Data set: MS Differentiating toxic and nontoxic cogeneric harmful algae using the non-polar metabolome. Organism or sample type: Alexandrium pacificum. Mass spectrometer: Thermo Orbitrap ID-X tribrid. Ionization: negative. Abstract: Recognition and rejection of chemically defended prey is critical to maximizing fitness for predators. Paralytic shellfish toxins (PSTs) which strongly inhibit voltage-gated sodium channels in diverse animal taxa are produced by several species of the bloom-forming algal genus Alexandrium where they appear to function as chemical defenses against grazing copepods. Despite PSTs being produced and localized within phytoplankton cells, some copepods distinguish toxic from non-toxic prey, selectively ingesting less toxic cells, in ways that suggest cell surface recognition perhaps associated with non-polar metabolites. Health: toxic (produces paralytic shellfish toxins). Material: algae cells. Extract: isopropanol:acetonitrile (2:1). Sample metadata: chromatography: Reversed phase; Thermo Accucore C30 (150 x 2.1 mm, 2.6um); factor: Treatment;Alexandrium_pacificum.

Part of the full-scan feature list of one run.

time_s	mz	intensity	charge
150	622.372	2.1e5	-
150	623.415	1.9e5	-
150	442.207	1.8e5	-
150	913.601	1.4e5	-
150	355.321	1.4e5	-
150	325.275	9.2e5	1
150	631.396	6.9e5	1
150	742.444	4.3e5	-
150	883.554	3.4e5	-
150	744.454	3.4e5	-
150	845.472	3.2e5	1
150	736.545	2.4e5	-
150	411.384	2.2e5	-
150	647.489	1.8e5	-
150	881.575	1.6e5	-
151	765.435	7.9e5	1
151	897.570	6.2e5	1
151	525.254	6.0e5	-
151	564.354	5.6e5	1
151	523.474	5.1e5	-
151	667.421	4.8e5	1
151	1062.926	4.3e5	-
151	311.259	4.0e5	-
151	403.264	3.7e5	-
151	684.477	2.2e5	-
151	684.550	2.0e5	-
151	782.587	1.8e5	-
151	659.351	1.8e5	-
151	667.388	1.8e5	-
151	892.580	1.8e5	-
151	793.547	1.6e5	-
151	708.513	1.5e5	-
151	780.571	1.5e5	-
151	865.605	1.5e5	-
151	497.413	1.4e5	-
152	807.493	9.4e5	1
152	517.310	8.9e5	1
152	657.354	7.8e5	-
152	581.329	4.7e5	-
152	409.369	4.6e5	-
